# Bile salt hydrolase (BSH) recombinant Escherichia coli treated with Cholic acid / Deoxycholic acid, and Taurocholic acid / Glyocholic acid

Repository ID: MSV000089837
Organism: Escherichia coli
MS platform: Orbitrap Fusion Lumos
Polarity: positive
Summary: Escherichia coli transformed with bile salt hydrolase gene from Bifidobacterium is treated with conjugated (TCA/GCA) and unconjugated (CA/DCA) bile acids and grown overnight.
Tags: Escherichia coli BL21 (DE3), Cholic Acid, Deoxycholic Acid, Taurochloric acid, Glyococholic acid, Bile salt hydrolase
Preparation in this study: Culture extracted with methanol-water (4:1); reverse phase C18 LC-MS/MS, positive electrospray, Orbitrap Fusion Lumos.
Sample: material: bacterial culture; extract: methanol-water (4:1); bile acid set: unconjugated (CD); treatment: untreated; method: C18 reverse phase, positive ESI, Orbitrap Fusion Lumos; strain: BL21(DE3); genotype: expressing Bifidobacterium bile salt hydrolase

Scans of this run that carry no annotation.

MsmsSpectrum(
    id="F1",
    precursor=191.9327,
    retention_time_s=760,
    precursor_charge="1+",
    peak_mz=[51.041, 64.927, 105.003, 118.035, 123.964, 128.019, 140.142, 144.844, 146.030, 146.980, 154.843, 160.884, 167.146],
    rel=[0.20, 0.32, 0.27, 0.22, 1.00, 0.57, 0.19, 0.18, 0.56, 0.35, 0.17, 0.19, 0.18]
)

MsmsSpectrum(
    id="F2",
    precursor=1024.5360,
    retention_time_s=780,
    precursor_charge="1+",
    peak_mz=[148.064, 148.069, 148.074, 148.080, 148.085, 148.091, 148.097, 295.165, 392.218, 511.292, 539.286, 583.324, 652.370, 780.427],
    rel=[0.10, 0.17, 0.20, 0.29, 0.18, 0.17, 0.12, 0.47, 0.26, 0.22, 0.63, 0.45, 1.00, 0.11]
)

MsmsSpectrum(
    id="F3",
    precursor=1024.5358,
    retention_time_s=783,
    peak_mz=[245.113, 295.165, 314.186, 342.181, 355.161, 392.218, 455.265, 486.272, 511.292, 539.287, 583.324, 652.371, 780.430, 783.316],
    rel=[0.19, 0.47, 0.20, 0.10, 0.12, 0.33, 0.11, 0.11, 0.20, 0.68, 0.58, 1.00, 0.34, 0.10]
)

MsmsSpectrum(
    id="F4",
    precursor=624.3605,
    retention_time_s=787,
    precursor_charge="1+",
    peak_mz=[79.073, 127.885, 143.945, 229.155, 263.919, 283.129, 388.853, 396.212, 407.353, 521.187, 529.851, 538.577, 602.516],
    rel=[0.02, 0.03, 0.02, 1.00, 0.02, 0.14, 0.03, 0.04, 0.03, 0.02, 0.02, 0.02, 0.03]
)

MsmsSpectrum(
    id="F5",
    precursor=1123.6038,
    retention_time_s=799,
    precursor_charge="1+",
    peak_mz=[148.069, 148.073, 148.079, 148.085, 148.090, 148.095, 295.165, 344.182, 392.218, 511.292, 539.287, 583.324, 652.370, 780.429],
    rel=[0.14, 0.16, 0.26, 0.24, 0.16, 0.15, 0.53, 0.31, 0.32, 0.19, 0.82, 0.63, 1.00, 0.27]
)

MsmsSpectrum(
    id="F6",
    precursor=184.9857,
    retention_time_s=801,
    peak_mz=[57.935, 58.943, 61.928, 75.945, 98.961, 116.972, 117.980, 120.965, 148.064, 148.075, 148.080, 148.086, 148.091, 161.970],
    rel=[0.24, 0.13, 0.11, 0.12, 0.09, 0.70, 1.00, 0.21, 0.10, 0.10, 0.20, 0.14, 0.09, 0.09]
)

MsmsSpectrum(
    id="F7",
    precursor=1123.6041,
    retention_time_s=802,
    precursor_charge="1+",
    peak_mz=[295.165, 314.186, 342.182, 344.182, 392.218, 454.230, 455.265, 472.241, 511.292, 539.286, 583.324, 624.376, 652.370, 780.429],
    rel=[0.50, 0.14, 0.08, 0.22, 0.40, 0.11, 0.14, 0.20, 0.16, 0.81, 0.53, 0.09, 1.00, 0.30]
)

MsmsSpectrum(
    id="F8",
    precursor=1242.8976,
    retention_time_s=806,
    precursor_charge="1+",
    peak_mz=[145.101, 199.148, 213.164, 227.179, 245.154, 319.242, 337.253, 355.263, 373.274, 391.285, 426.322, 781.562, 799.572, 817.583],
    rel=[0.03, 0.02, 0.04, 0.02, 0.03, 0.03, 0.05, 1.00, 0.75, 0.05, 0.49, 0.03, 0.14, 0.99]
)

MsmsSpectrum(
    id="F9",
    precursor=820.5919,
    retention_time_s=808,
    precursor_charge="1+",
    peak_mz=[148.080, 213.164, 338.256, 339.259, 355.263, 356.267, 357.270, 358.273, 373.274, 374.277, 375.280, 376.283, 802.581, 820.591],
    rel=[0.03, 0.04, 0.06, 0.03, 0.50, 1.00, 0.69, 0.27, 0.34, 0.71, 0.54, 0.21, 0.07, 0.07]
)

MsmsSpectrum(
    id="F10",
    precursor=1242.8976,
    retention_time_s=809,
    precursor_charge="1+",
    peak_mz=[148.068, 148.073, 148.079, 148.084, 148.094, 213.164, 319.242, 337.252, 355.263, 373.274, 391.283, 426.322, 799.573, 817.582],
    rel=[0.05, 0.05, 0.07, 0.07, 0.04, 0.04, 0.04, 0.06, 1.00, 0.73, 0.04, 0.50, 0.12, 0.91]
)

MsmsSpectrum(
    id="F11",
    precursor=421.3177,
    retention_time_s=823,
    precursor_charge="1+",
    peak_mz=[209.129, 276.179, 303.190, 376.260, 377.263],
    rel=[0.02, 0.03, 0.03, 0.12, 1.00]
)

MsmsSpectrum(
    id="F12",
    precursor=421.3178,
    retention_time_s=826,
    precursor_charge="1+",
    peak_mz=[209.128, 303.190, 376.260, 377.263],
    rel=[0.02, 0.03, 0.11, 1.00]
)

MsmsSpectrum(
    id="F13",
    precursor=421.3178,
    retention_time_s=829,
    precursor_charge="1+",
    peak_mz=[148.053, 148.058, 148.063, 148.069, 148.074, 148.079, 148.085, 148.090, 148.095, 148.101, 181.903, 376.259, 377.263, 418.091],
    rel=[0.07, 0.06, 0.08, 0.14, 0.15, 0.24, 0.21, 0.15, 0.10, 0.07, 0.06, 0.12, 1.00, 0.06]
)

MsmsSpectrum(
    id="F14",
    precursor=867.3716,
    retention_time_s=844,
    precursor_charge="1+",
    peak_mz=[105.995, 111.870, 118.013, 237.137, 355.227, 426.345, 453.167, 485.737, 501.870, 512.879, 523.498, 681.063, 752.847],
    rel=[0.02, 0.02, 0.02, 0.04, 0.04, 0.04, 1.00, 0.04, 0.04, 0.04, 0.04, 0.04, 0.04]
)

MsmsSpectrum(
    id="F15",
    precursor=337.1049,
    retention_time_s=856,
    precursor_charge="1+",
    peak_mz=[89.055, 123.080, 146.103, 257.835, 277.214, 314.270, 333.093, 337.104],
    rel=[0.02, 0.04, 0.02, 0.02, 0.03, 0.02, 0.03, 1.00]
)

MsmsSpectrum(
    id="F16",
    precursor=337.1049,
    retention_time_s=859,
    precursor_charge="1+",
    peak_mz=[95.085, 123.080, 170.865, 212.778, 247.258, 263.822, 291.135, 319.242, 337.104],
    rel=[0.02, 0.03, 0.03, 0.02, 0.02, 0.03, 0.02, 0.04, 1.00]
)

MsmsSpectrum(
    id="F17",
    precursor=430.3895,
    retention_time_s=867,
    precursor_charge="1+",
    peak_mz=[72.096, 112.850, 148.064, 148.069, 148.074, 148.079, 148.085, 148.090, 148.095, 148.100, 201.194, 224.827, 311.294, 430.389],
    rel=[0.03, 0.03, 0.05, 0.07, 0.08, 0.13, 0.10, 0.07, 0.06, 0.04, 0.02, 0.03, 1.00, 0.71]
)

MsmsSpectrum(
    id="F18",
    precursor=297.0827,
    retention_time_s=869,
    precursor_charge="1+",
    peak_mz=[91.057, 148.066, 148.071, 148.077, 148.082, 148.088, 148.093, 148.098, 225.043, 227.022, 266.999, 279.231, 281.051, 283.030],
    rel=[0.52, 0.30, 0.28, 0.44, 0.50, 0.33, 0.35, 0.23, 0.22, 0.17, 0.70, 0.20, 0.55, 1.00]
)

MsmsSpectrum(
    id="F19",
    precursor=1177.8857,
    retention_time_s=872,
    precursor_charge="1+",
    peak_mz=[147.117, 215.179, 339.268, 340.272, 357.279, 358.282, 359.285, 375.289, 376.293, 768.585, 769.589, 785.593, 786.596, 787.599],
    rel=[0.03, 0.04, 0.10, 0.07, 1.00, 0.85, 0.21, 0.15, 0.14, 0.06, 0.07, 0.06, 0.21, 0.22]
)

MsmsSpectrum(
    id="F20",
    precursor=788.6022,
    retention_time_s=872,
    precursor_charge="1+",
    peak_mz=[135.117, 147.117, 216.183, 322.261, 339.268, 340.272, 341.275, 357.279, 358.282, 359.285, 360.288, 376.293, 377.296, 788.602],
    rel=[0.04, 0.03, 0.04, 0.04, 0.06, 0.10, 0.08, 0.52, 1.00, 0.81, 0.30, 0.07, 0.07, 0.04]
)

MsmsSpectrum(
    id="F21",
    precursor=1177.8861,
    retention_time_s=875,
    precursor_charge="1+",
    peak_mz=[148.083, 215.180, 229.195, 243.211, 321.258, 339.268, 357.279, 375.290, 767.582, 785.593],
    rel=[0.02, 0.03, 0.02, 0.02, 0.03, 0.10, 1.00, 0.16, 0.08, 0.23]
)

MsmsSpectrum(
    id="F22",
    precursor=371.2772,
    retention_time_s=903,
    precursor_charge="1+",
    peak_mz=[91.054, 91.057, 118.073, 148.063, 148.068, 148.073, 148.078, 148.083, 148.088, 148.093, 148.098, 285.010, 355.070, 371.277],
    rel=[0.05, 0.05, 0.03, 0.03, 0.05, 0.05, 0.08, 0.09, 0.06, 0.05, 0.03, 0.06, 0.06, 1.00]
)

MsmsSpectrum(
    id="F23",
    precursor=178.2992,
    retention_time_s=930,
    peak_mz=[51.947, 85.956, 105.895, 115.919, 121.089, 134.096, 145.046, 149.120, 160.059, 163.135],
    rel=[0.11, 0.12, 0.13, 0.13, 0.11, 1.00, 0.11, 0.33, 0.12, 0.13]
)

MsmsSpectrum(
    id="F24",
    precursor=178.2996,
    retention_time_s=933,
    peak_mz=[61.918, 102.119, 121.088, 134.096, 149.120, 162.127, 163.136],
    rel=[0.08, 0.09, 0.14, 1.00, 0.26, 0.10, 0.15]
)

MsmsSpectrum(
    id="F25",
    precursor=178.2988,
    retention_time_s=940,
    peak_mz=[50.938, 67.944, 120.975, 121.088, 122.012, 134.096, 149.120, 163.135],
    rel=[0.11, 0.10, 0.10, 0.17, 0.11, 1.00, 0.35, 0.20]
)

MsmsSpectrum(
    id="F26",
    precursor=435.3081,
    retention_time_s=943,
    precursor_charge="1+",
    peak_mz=[65.994, 262.174, 284.999, 286.691, 351.251, 365.669, 435.308],
    rel=[0.03, 0.04, 0.03, 0.03, 0.05, 0.04, 1.00]
)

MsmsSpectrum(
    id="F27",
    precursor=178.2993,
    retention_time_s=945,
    peak_mz=[105.033, 121.089, 134.096, 148.059, 148.064, 148.069, 148.074, 148.079, 148.085, 148.090, 148.095, 148.100, 149.120, 163.135],
    rel=[0.12, 0.25, 1.00, 0.16, 0.17, 0.31, 0.34, 0.56, 0.42, 0.26, 0.26, 0.14, 0.39, 0.28]
)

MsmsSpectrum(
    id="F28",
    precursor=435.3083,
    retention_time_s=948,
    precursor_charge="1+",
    peak_mz=[107.143, 133.086, 141.817, 168.177, 220.939, 351.250, 357.004, 365.758, 398.379, 435.308],
    rel=[0.03, 0.04, 0.04, 0.04, 0.04, 0.05, 0.04, 0.04, 0.04, 1.00]
)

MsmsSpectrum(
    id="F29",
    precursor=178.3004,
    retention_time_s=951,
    peak_mz=[62.894, 88.985, 109.887, 109.963, 121.088, 134.096, 149.120, 167.198],
    rel=[0.10, 0.10, 0.10, 0.11, 0.23, 1.00, 0.44, 0.10]
)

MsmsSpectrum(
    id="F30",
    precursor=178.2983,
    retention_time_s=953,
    peak_mz=[73.956, 80.982, 91.996, 121.088, 134.096, 135.104, 149.120, 162.802],
    rel=[0.09, 0.11, 0.10, 0.14, 1.00, 0.11, 0.36, 0.11]
)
